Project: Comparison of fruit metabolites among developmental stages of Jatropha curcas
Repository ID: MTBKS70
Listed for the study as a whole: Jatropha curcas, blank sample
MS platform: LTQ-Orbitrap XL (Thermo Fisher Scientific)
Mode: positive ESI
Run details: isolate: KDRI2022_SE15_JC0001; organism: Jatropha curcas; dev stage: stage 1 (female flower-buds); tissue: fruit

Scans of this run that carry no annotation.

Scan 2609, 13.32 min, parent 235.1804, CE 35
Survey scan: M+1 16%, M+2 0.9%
strong (>30%): 86.061
medium (5-30%): 166.051

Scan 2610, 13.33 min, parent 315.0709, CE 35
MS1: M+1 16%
strong (>30%): 153.022
medium (5-30%): 171.089 297.061
weak (<5%): 127.073 278.990

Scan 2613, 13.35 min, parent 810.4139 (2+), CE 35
strong (>30%): 680.063 736.348 737.142 801.819 1164.476
medium (5-30%): 666.088 681.062 722.634 788.525 1165.514

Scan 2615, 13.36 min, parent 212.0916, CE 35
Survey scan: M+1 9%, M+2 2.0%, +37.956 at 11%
strong (>30%): 194.965
medium (5-30%): 166.119

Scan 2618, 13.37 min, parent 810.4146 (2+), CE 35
strong (>30%): 680.078 736.558
medium (5-30%): 665.878 681.101 737.539 788.093 801.718 1065.442 1164.441 1165.491

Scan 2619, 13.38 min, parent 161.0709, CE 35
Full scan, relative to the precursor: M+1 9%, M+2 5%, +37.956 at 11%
strong (>30%): 143.023
medium (5-30%): 114.077 115.145 116.020 119.086 120.076 132.104 133.069 144.131
weak (<5%): 124.998

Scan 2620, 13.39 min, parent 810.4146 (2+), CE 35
strong (>30%): 680.067 736.595
medium (5-30%): 681.051 722.669 737.597 788.084 801.796 1065.500 1164.493 1165.560

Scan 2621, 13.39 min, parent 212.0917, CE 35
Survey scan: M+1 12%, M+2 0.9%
strong (>30%): 195.010
medium (5-30%): 166.114

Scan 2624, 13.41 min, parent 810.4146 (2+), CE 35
strong (>30%): 680.554 736.582
medium (5-30%): 666.074 679.786 722.588 737.531 788.177 801.777 1164.440 1165.489

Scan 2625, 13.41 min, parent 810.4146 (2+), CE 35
strong (>30%): 680.069 736.619
medium (5-30%): 666.584 681.040 722.477 737.418 788.076 801.780 1164.483 1165.485

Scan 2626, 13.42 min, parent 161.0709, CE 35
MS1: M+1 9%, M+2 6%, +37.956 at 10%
strong (>30%): 143.049
medium (5-30%): 113.950 116.026 119.039 120.105 132.002 133.007 144.029
weak (<5%): 141.035 150.891

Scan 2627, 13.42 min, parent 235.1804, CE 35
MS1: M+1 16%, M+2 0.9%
strong (>30%): 86.082 87.068 166.151
medium (5-30%): 151.036
weak (<5%): 218.051 221.122
